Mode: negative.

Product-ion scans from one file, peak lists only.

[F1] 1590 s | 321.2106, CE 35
<pre>
96.9603: 100
131.0361: 2
148.9527: 9
193.0506: 4
193.1344: 2
199.1701: 2
209.0946: 2
277.2170: 1
277.2538: 6
303.1972: 1
303.2329: 3
321.2103: 98
</pre>

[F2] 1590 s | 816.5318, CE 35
<pre>
327.2329: 1
726.3900: 2
755.5377: 2
756.5551: 2
756.5946: 1
766.5387: 100
767.5411: 19
</pre>

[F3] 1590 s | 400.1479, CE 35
<pre>
118.8995: 3
135.9022: 1
346.1601: 1
362.1768: 2
364.1708: 100
365.1729: 19
382.1375: 2
382.1813: 1
400.1474: 1
</pre>

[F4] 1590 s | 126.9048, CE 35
<pre>
82.9439: 100
83.0496: 3
84.9384: 27
85.9383: 5
99.0080: 2
</pre>

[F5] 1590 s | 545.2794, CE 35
<pre>
246.9552: 4
254.9605: 1
256.9759: 1
263.9582: 1
272.9708: 3
274.9865: 11
275.9864: 1
277.0021: 4
291.9892: 7
292.9972: 18
293.9976: 2
305.2484: 1
401.3415: 2
415.3580: 2
465.4097: 1
481.2262: 4
483.4195: 2
487.3400: 3
499.2369: 8
500.2394: 2
500.4180: 1
501.2523: 23
501.3928: 1
501.4307: 3
502.2533: 5
503.2319: 1
509.2577: 5
509.3999: 2
510.2602: 1
516.2396: 96
517.2413: 22
526.2800: 1
526.3967: 3
527.2684: 100
527.4097: 16
528.2708: 27
</pre>

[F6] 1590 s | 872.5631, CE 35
<pre>
269.2482: 2
281.2478: 1
303.2320: 1
405.2405: 3
567.2913: 5
568.2967: 3
585.3028: 1
699.4974: 3
700.5056: 2
741.6064: 31
744.5547: 2
769.6216: 26
782.6492: 4
795.6359: 1
795.6420: 1
804.5765: 8
811.6707: 100
812.5442: 3
812.5818: 7
812.6732: 78
813.5814: 1
813.6745: 20
820.5849: 18
821.5879: 17
822.5967: 22
823.6001: 5
826.6752: 6
827.5412: 1
827.6775: 1
</pre>

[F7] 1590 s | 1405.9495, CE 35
<pre>
595.4930: 3
596.4966: 2
743.9473: 2
843.9416: 4
943.9352: 5
1043.9255: 2
1073.9349: 2
1075.9519: 2
1093.9457: 5
1173.9315: 2
1193.9376: 6
1365.9336: 14
1366.9365: 3
1385.9391: 100
1386.9414: 21
</pre>

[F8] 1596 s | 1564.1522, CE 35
<pre>
743.6058: 2
744.5529: 99
745.5573: 25
804.5739: 100
805.5775: 31
1504.1295: 39
1505.1331: 29
</pre>

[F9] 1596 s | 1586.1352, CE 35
<pre>
480.3087: 2
716.5213: 3
744.5531: 87
745.5569: 34
746.5609: 1
766.5373: 100
767.5412: 42
768.5476: 5
776.5435: 4
777.5473: 1
794.5683: 8
795.5729: 3
804.5741: 87
805.5772: 38
806.5821: 2
826.5586: 99
827.5617: 49
828.5669: 2
854.5886: 7
855.5919: 2
1526.1150: 53
1527.1169: 81
1528.1224: 6
</pre>

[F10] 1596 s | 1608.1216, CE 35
<pre>
766.5375: 100
767.5416: 43
768.5466: 2
826.5586: 98
827.5618: 48
828.5671: 3
1548.0967: 24
1549.1019: 32
1550.1055: 4
</pre>

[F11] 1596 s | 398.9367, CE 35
<pre>
118.9921: 2
168.9890: 8
229.9473: 2
317.2116: 2
318.9791: 2
319.2274: 1
324.1601: 11
325.1630: 1
336.3351: 6
338.1759: 3
342.1704: 1
350.2241: 1
355.2274: 1
355.3008: 2
355.3370: 2
363.2197: 1
368.3165: 1
372.1963: 1
380.2224: 9
380.3247: 5
381.2265: 2
398.9361: 100
</pre>

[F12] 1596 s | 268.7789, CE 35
<pre>
79.9567: 1
98.9551: 2
118.9921: 14
126.9040: 3
143.0707: 3
163.9032: 7
181.9137: 2
189.0916: 1
189.1281: 12
200.8805: 100
200.9692: 2
201.8804: 5
209.9703: 1
221.8415: 2
222.0765: 4
223.2061: 2
223.9066: 9
224.1368: 1
225.1490: 2
225.1854: 4
225.2216: 4
241.1583: 1
248.9788: 2
250.9502: 3
251.0230: 1
251.1644: 2
251.2010: 8
</pre>

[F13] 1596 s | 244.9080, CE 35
<pre>
79.9571: 4
80.9649: 7
87.0084: 2
96.9598: 2
154.0505: 7
155.9511: 1
159.0230: 9
164.0347: 5
174.9700: 1
180.9891: 46
183.1387: 1
184.0611: 3
185.0383: 1
185.0813: 1
185.1178: 3
201.0917: 6
202.0651: 11
203.0493: 100
225.9989: 2
234.9180: 1
244.9078: 15
</pre>

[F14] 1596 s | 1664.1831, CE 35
<pre>
508.3377: 2
794.5683: 100
795.5708: 94
795.6381: 7
796.5749: 14
797.6522: 2
854.5894: 89
855.5912: 94
856.5948: 21
1305.9514: 13
1405.9448: 22
1505.9379: 42
1605.1653: 77
1606.1680: 40
1614.1670: 2
1615.1703: 2
1616.1727: 1
</pre>

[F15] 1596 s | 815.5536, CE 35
<pre>
279.2340: 2
281.2491: 2
283.2439: 1
303.2334: 2
327.2339: 2
404.2583: 2
616.4713: 10
617.4752: 2
642.4859: 8
643.4931: 3
684.4594: 1
686.5366: 3
687.5440: 64
688.4909: 1
688.5482: 10
700.4532: 4
701.5055: 2
701.5600: 2
702.4700: 5
702.5625: 2
746.5631: 2
747.5652: 100
748.5725: 24
754.5046: 2
754.5746: 74
755.5276: 42
755.5852: 44
756.5300: 14
756.5908: 63
764.5231: 8
765.5256: 9
766.5343: 3
768.6345: 13
769.6383: 10
771.6137: 1
797.5937: 2
</pre>

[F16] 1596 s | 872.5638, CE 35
<pre>
269.2503: 10
303.2345: 6
304.2381: 1
405.2433: 16
406.2463: 5
419.2575: 5
567.2939: 24
568.2978: 13
585.3054: 6
601.2807: 7
673.4858: 1
699.4962: 20
700.5048: 12
741.6109: 1
743.5483: 7
744.5546: 10
755.3384: 1
758.5729: 18
759.5711: 1
769.6235: 9
794.5728: 13
795.5720: 8
795.6422: 13
804.5761: 31
805.5821: 2
811.6739: 100
812.5417: 43
812.6770: 71
813.5506: 2
813.6428: 2
813.6483: 3
820.5858: 27
821.5907: 26
822.5975: 15
825.6966: 2
826.6762: 63
</pre>

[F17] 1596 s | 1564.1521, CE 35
<pre>
480.3079: 1
744.5535: 94
745.5570: 92
746.5613: 15
772.6395: 1
804.5743: 90
805.5779: 100
806.5816: 18
1205.9572: 11
1305.9513: 20
1405.9449: 62
1504.1241: 1
1504.1313: 2
1505.1328: 71
1506.1355: 29
</pre>

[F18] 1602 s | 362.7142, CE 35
<pre>
126.9041: 3
235.8969: 3
255.2326: 23
318.2880: 1
318.9794: 100
319.3002: 9
344.8644: 9
345.2798: 2
362.7138: 19
</pre>

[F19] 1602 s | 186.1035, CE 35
<pre>
80.9646: 11
107.0497: 3
115.0201: 11
125.0968: 47
140.9167: 5
141.0914: 10
141.1278: 9
141.9721: 2
142.0868: 3
142.9324: 16
142.9438: 22
143.0708: 4
143.1071: 2
156.0564: 72
157.0646: 39
158.0353: 2
158.0796: 3
159.0557: 4
166.0326: 51
167.1072: 6
168.0283: 100
169.0313: 2
169.0640: 2
170.0728: 45
171.0768: 2
184.0433: 28
</pre>

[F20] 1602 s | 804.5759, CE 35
<pre>
744.5554: 3
745.5578: 11
746.5608: 100
747.5645: 43
748.5682: 4
</pre>

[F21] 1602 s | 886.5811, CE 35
<pre>
808.5469: 1
822.5630: 2
825.5405: 1
826.5589: 100
827.5641: 21
840.5729: 1
</pre>

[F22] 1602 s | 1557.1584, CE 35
<pre>
687.5434: 100
688.5469: 24
744.5525: 3
745.5581: 2
747.5646: 50
748.5195: 1
748.5695: 13
794.5686: 10
795.5706: 3
795.6392: 1
797.6524: 1
854.5903: 9
855.5880: 2
1497.1351: 21
1498.1371: 10
</pre>

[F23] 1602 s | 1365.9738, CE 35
<pre>
1005.9730: 5
1105.9641: 16
1106.9611: 1
1205.9583: 100
1206.9615: 17
</pre>

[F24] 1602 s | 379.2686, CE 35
<pre>
174.9556: 55
242.9432: 100
245.9171: 6
253.1442: 7
263.1285: 15
281.2484: 5
310.8407: 13
310.8584: 11
310.9306: 80
311.1683: 71
312.1713: 12
317.1572: 8
317.2848: 23
333.2626: 64
333.3156: 7
334.2652: 12
334.3190: 11
335.1674: 28
335.1886: 17
335.2224: 5
335.2588: 11
335.2954: 28
335.3313: 39
335.7958: 17
336.1715: 7
336.2982: 5
336.3354: 6
343.1365: 25
344.1394: 8
351.3625: 6
361.1469: 72
361.1686: 9
361.2009: 10
361.2748: 29
361.3109: 12
362.1511: 21
</pre>

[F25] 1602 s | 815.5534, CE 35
<pre>
279.2340: 2
281.2498: 1
303.2340: 2
327.2333: 2
404.2575: 2
616.4707: 8
617.4752: 1
642.4865: 7
643.4913: 2
686.5362: 3
687.5440: 45
688.5477: 7
700.4549: 1
701.5613: 5
702.5635: 1
747.5661: 58
748.5194: 6
748.5280: 1
748.5795: 5
753.5625: 1
754.5704: 10
754.5792: 3
755.5261: 45
755.6008: 3
756.5536: 100
764.5258: 1
765.5197: 2
766.5382: 53
768.6371: 1
</pre>

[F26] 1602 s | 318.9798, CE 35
<pre>
118.9921: 11
126.9053: 2
168.9889: 100
169.9932: 2
273.9512: 2
274.1548: 3
274.9426: 23
275.2037: 1
275.2399: 3
275.9480: 3
291.1630: 2
291.2331: 1
298.9783: 2
303.0403: 2
</pre>

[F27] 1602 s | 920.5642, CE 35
<pre>
596.1251: 1
642.5651: 1
674.2735: 1
715.3184: 6
716.3176: 7
721.4826: 4
747.4964: 14
748.5047: 10
759.6198: 1
766.5425: 2
767.5512: 1
787.3594: 1
788.3478: 7
789.3417: 3
791.5473: 6
792.5540: 21
806.5688: 11
807.5718: 1
830.3968: 7
852.5754: 66
853.5793: 15
858.6360: 1
859.6416: 25
860.5428: 92
860.6531: 100
861.5463: 17
861.6527: 1
873.5421: 5
873.7036: 78
874.7055: 74
901.6996: 1
</pre>

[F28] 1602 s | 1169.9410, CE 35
<pre>
449.3630: 11
465.3035: 2
467.3737: 82
468.3765: 11
687.5437: 100
688.5460: 24
1110.8665: 4
</pre>

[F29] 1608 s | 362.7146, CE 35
<pre>
126.9049: 3
209.1182: 3
223.1338: 10
235.8973: 3
237.1136: 6
249.1134: 23
251.1290: 12
255.2331: 47
261.1133: 7
263.1288: 36
265.1447: 36
266.1481: 25
267.1236: 7
281.1391: 17
283.2278: 4
293.1368: 2
295.2641: 3
301.1811: 5
301.2528: 2
316.8698: 3
317.1759: 2
318.1795: 26
318.2156: 2
318.2885: 5
318.9796: 100
319.1916: 13
319.2648: 5
319.3004: 17
328.1618: 9
344.1945: 12
344.8649: 27
345.1341: 4
345.1709: 21
345.2438: 3
345.2796: 4
362.7140: 24
</pre>

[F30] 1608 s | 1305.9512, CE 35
<pre>
743.9482: 4
843.9411: 4
943.9347: 2
993.9515: 2
1073.9376: 1
1075.9528: 1
1093.9445: 4
1265.9396: 12
1266.9427: 2
1285.9454: 100
1286.9482: 18
</pre>

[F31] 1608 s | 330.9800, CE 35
<pre>
104.9285: 4
118.9920: 4
130.9918: 3
148.9183: 8
150.9339: 3
168.9888: 2
180.9889: 41
194.9238: 18
196.8447: 2
218.9855: 4
240.9034: 2
250.9668: 6
251.1649: 6
251.9575: 3
262.1204: 3
262.9112: 9
262.9933: 5
269.1911: 2
284.8932: 7
286.8397: 4
287.1653: 4
287.2011: 12
287.2375: 3
287.2736: 2
288.0064: 2
294.0050: 2
295.2455: 3
302.1219: 3
302.8439: 4
303.2315: 2
310.0423: 5
311.0369: 4
312.0343: 3
312.9229: 2
313.1789: 2
313.2565: 100
</pre>

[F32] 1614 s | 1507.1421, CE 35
<pre>
687.5433: 100
688.5469: 26
744.5527: 7
745.5577: 2
747.5645: 52
748.5706: 11
804.5740: 7
805.5783: 2
1447.1202: 18
1448.1232: 13
1486.9357: 6
</pre>

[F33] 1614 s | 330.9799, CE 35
<pre>
118.9921: 8
130.9921: 9
168.9889: 5
180.9891: 100
194.0579: 2
218.9859: 5
248.1052: 8
262.0843: 6
262.1209: 27
269.1913: 3
285.1715: 3
286.2619: 4
287.1651: 4
287.2014: 21
287.2383: 4
287.2741: 5
288.0073: 7
310.0417: 15
311.0377: 11
312.0374: 7
313.0339: 2
313.2565: 45
</pre>

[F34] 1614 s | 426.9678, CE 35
<pre>
406.9611: 100
407.9643: 8
408.3470: 1
</pre>

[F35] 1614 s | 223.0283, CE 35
<pre>
74.9910: 20
78.9189: 3
80.9171: 11
93.0011: 4
96.9601: 12
99.0813: 3
112.9797: 3
136.9910: 8
139.0761: 5
140.9748: 9
142.9716: 4
149.0095: 4
163.0070: 18
164.0018: 9
178.9484: 47
179.0711: 4
179.1436: 5
179.9511: 3
181.1230: 3
186.9219: 7
194.0820: 32
195.0661: 20
195.0851: 4
195.1382: 1
204.9274: 6
205.0138: 5
206.9969: 100
207.9963: 9
223.0282: 63
</pre>

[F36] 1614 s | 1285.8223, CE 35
<pre>
583.2552: 63
584.2584: 13
687.5434: 100
688.5467: 27
1226.7441: 2
1226.7498: 2
1227.7483: 4
1265.9401: 2
</pre>

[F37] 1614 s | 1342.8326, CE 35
<pre>
583.2551: 100
584.2582: 22
597.2706: 5
744.5534: 43
745.5571: 10
1283.7501: 1
1284.7598: 2
</pre>

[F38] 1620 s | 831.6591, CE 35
<pre>
770.5656: 6
771.5706: 10
771.6380: 100
772.5791: 3
772.6423: 29
</pre>

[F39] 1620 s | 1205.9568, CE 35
<pre>
447.3474: 1
643.9545: 2
743.9477: 5
843.9417: 2
875.9685: 1
893.9584: 3
973.9455: 1
975.9612: 1
993.9513: 5
1165.9454: 9
1185.9521: 100
1186.9553: 18
</pre>

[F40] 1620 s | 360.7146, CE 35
<pre>
157.0111: 6
196.0736: 3
224.9987: 3
233.1178: 4
235.1336: 11
247.1334: 7
248.1047: 7
248.1415: 4
251.1285: 17
259.1339: 3
265.1442: 100
292.1315: 8
292.8717: 11
292.9869: 14
293.1781: 12
300.8095: 3
315.2688: 2
316.2727: 4
316.9838: 4
317.1755: 48
317.2106: 12
317.2492: 9
317.2846: 42
327.1536: 4
332.2698: 51
333.2650: 9
341.2881: 4
342.8699: 11
343.1349: 4
343.1559: 14
343.1912: 42
343.2271: 7
343.2637: 13
343.9617: 6
344.9599: 6
360.7142: 28
</pre>
